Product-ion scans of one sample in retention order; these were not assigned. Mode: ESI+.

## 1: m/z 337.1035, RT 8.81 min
90.9810 : 52
101.0083 : 10
135.0024 : 83
135.1156 : 70
142.1320 : 63
222.9174 : 54
267.1043 : 75
291.9826 : 100
321.3213 : 73
322.3114 : 51
335.3130 : 73

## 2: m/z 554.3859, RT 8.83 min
99.0774 : 38
101.0950 : 60
115.1106 : 69
117.0949 : 48
146.0959 : 48
161.1483 : 37
173.1530 : 100
174.1599 : 39
185.1369 : 75
244.1748 : 45
272.7010 : 38
278.1755 : 39
289.2296 : 41
301.2263 : 43
301.7206 : 43
330.2400 : 47
369.2619 : 80
388.7802 : 43
443.3119 : 38
551.4037 : 58
552.3713 : 62
554.3892 : 50

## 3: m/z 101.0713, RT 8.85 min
98.0102 : 61
101.0748 : 100

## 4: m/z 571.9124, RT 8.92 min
81.0285 : 27
99.0807 : 16
101.0977 : 23
115.1118 : 100
116.1146 : 14
117.0897 : 60
173.1534 : 85
174.1541 : 15
175.1340 : 30
185.1332 : 14
203.1604 : 12
214.1555 : 30
231.1940 : 21
233.1742 : 45
243.1786 : 22
249.2098 : 25
272.1933 : 14
289.2353 : 23
349.2577 : 14
365.2816 : 17
406.3197 : 14
523.3828 : 12

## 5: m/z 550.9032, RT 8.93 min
97.0990 : 48
117.0877 : 50
147.1212 : 59
155.1833 : 61
173.1591 : 100
177.1078 : 46
183.0538 : 59
223.1549 : 48
264.2690 : 65
266.2894 : 45
269.2659 : 52
269.7216 : 54
270.2388 : 45
280.3411 : 48
284.1718 : 47
298.2662 : 45
313.8417 : 49
437.8329 : 48
506.0967 : 66
507.3497 : 45
509.9546 : 45
535.4640 : 44

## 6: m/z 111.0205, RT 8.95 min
97.0089 : 40
98.0061 : 55
101.0163 : 45
106.0198 : 49
109.0177 : 100

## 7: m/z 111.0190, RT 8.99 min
88.0004 : 63
97.0098 : 72
106.0136 : 60
109.0189 : 100

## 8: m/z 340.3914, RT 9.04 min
88.0732 : 24
90.9754 : 12
133.8524 : 2
147.8551 : 2
158.9628 : 15
163.0769 : 21
184.1636 : 14
208.9129 : 16
311.3324 : 25
338.3399 : 18
340.3922 : 100

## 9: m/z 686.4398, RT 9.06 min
173.1487 : 9
186.1193 : 9
216.9185 : 7
216.9390 : 7
249.1262 : 9
263.0458 : 8
267.1629 : 9
275.1928 : 7
310.3160 : 8
330.2399 : 9
335.2440 : 10
362.9277 : 8
433.9774 : 7
451.2704 : 9
501.8218 : 9
525.2866 : 7
530.7406 : 8
630.5422 : 8
639.4790 : 9
652.0575 : 8
683.5407 : 17
686.4354 : 100

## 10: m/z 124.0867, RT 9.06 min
103.9970 : 10
124.0876 : 100

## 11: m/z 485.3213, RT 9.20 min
80.9457 : 23
189.1633 : 14
203.1772 : 20
217.1465 : 18
234.0797 : 13
238.2251 : 22
255.9397 : 12
266.2859 : 15
267.0942 : 12
280.8936 : 17
282.8929 : 17
299.8163 : 14
361.7843 : 17
369.8370 : 14
422.8102 : 9
433.2399 : 11
451.4005 : 10
465.3772 : 16
465.4372 : 10
482.4226 : 22
483.3531 : 15
485.3258 : 100

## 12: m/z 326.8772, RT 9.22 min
90.9773 : 88
120.9850 : 40
158.9605 : 100
175.1317 : 30
190.9009 : 43
193.0548 : 27
208.9214 : 42
215.8977 : 37
220.8622 : 24
234.9018 : 28
251.0405 : 8
261.8894 : 34
263.2358 : 46
282.8463 : 22
286.7647 : 4
302.8221 : 21
309.2591 : 34
325.2731 : 35

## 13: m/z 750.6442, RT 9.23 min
95.0860 : 23
115.1170 : 23
139.1685 : 26
173.1590 : 22
210.9306 : 26
227.1998 : 30
233.1137 : 22
241.1738 : 25
244.8521 : 23
255.2296 : 38
256.2262 : 23
269.2517 : 37
283.2605 : 100
284.2686 : 23
285.2714 : 25
291.7346 : 28
301.2777 : 23
364.7645 : 27
401.3082 : 25
411.2491 : 24
612.4140 : 22
750.6497 : 47

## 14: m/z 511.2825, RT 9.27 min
123.1617 : 7
142.9388 : 100
142.9618 : 14
144.9333 : 12
151.1144 : 11
160.9505 : 20
162.9044 : 7
163.9641 : 8
168.9215 : 9
201.1481 : 7
256.9238 : 9
271.2334 : 10
284.8158 : 7
285.8736 : 7
308.8924 : 11
345.0585 : 7
381.3236 : 8
424.2960 : 8
466.2189 : 6
466.7470 : 8
500.5223 : 8
511.2797 : 24

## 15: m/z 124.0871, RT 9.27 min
107.0581 : 16
124.0890 : 100

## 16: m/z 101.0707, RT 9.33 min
75.6795 : 30
101.0719 : 100

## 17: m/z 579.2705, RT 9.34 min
95.0879 : 10
105.0680 : 10
115.1148 : 8
132.8925 : 11
142.9398 : 14
164.9209 : 100
173.1667 : 11
177.1139 : 9
207.2065 : 10
210.9227 : 17
240.9689 : 9
247.2187 : 13
265.2553 : 10
309.1646 : 8
327.7658 : 10
350.7979 : 10
456.3090 : 8
475.2539 : 8
493.6783 : 14
522.4148 : 9
576.5124 : 9
577.5343 : 11

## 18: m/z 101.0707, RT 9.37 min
101.0709 : 100

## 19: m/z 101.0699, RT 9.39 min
78.3046 : 2
81.3093 : 25
85.7475 : 2
86.3006 : 2
101.0708 : 100

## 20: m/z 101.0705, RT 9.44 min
100.1133 : 32
100.9465 : 30
101.0705 : 100

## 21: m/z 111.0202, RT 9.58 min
97.0112 : 83
100.0080 : 52
100.9066 : 8
106.0118 : 100
111.0166 : 80

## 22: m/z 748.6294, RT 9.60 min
78.9375 : 19
111.1183 : 22
133.0877 : 18
173.1510 : 18
186.9014 : 24
215.1626 : 20
229.0858 : 19
262.2052 : 21
267.2360 : 19
269.2598 : 22
281.2473 : 100
309.2806 : 18
497.3125 : 20
667.4851 : 32
668.0007 : 22
669.4640 : 37
669.9672 : 48
670.4689 : 25
744.8721 : 25
746.0253 : 26
746.5446 : 18
748.6294 : 31

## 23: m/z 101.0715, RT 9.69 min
86.9222 : 42
101.0713 : 100

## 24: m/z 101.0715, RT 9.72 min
101.0695 : 100
101.1063 : 33
101.1962 : 7

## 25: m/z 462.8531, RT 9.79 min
88.9804 : 12
90.9740 : 36
133.0830 : 17
148.9304 : 14
158.9624 : 31
162.0150 : 17
177.1105 : 15
226.9505 : 100
228.9863 : 13
252.8709 : 12
256.9716 : 16
261.0603 : 11
294.9694 : 18
304.7974 : 16
319.1537 : 19
326.8708 : 12
348.7796 : 14
352.8156 : 15
363.2989 : 16
379.9217 : 15
416.8113 : 11
422.3573 : 13

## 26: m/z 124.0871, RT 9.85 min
123.0931 : 6
123.9669 : 9
124.0367 : 12
124.0869 : 100

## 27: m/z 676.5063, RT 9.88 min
117.0915 : 100
117.1114 : 44
175.1337 : 69
184.8900 : 50
193.0163 : 36
201.9580 : 70
226.9530 : 48
231.2026 : 42
248.1669 : 42
281.2485 : 59
283.2619 : 40
300.8778 : 41
308.2533 : 36
309.2278 : 44
329.2723 : 45
334.8181 : 44
366.7740 : 38
404.9125 : 40
405.1486 : 38
415.2258 : 38
473.8471 : 38
514.8506 : 44

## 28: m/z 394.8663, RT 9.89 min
90.9760 : 28
128.9532 : 27
158.9642 : 100
184.8900 : 20
187.0533 : 17
191.0658 : 64
192.9030 : 24
226.9504 : 97
253.0099 : 28
258.8231 : 15
308.8958 : 23
323.2651 : 16
347.8075 : 19
393.2927 : 29

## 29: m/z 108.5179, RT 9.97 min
87.0037 : 60
89.9525 : 18
97.0109 : 48
97.0285 : 56
98.0119 : 100
99.1073 : 18
99.9462 : 28
100.0098 : 23

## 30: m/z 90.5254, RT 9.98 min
79.0185 : 27
79.0752 : 14
87.0037 : 9
87.9184 : 8
87.9949 : 9
88.0235 : 100

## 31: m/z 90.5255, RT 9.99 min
78.8703 : 8
78.9285 : 5
79.0182 : 42
79.0787 : 8
81.0173 : 7
87.0030 : 11
88.0226 : 100
89.0010 : 7

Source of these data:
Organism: Homo sapiens
Mass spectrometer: maXis
Method: C18 positive ESI, maXis Q-TOF
Time: week 9
Treatment: personal products resumed
Material: skin swab, Face
Clinical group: healthy
Dataset: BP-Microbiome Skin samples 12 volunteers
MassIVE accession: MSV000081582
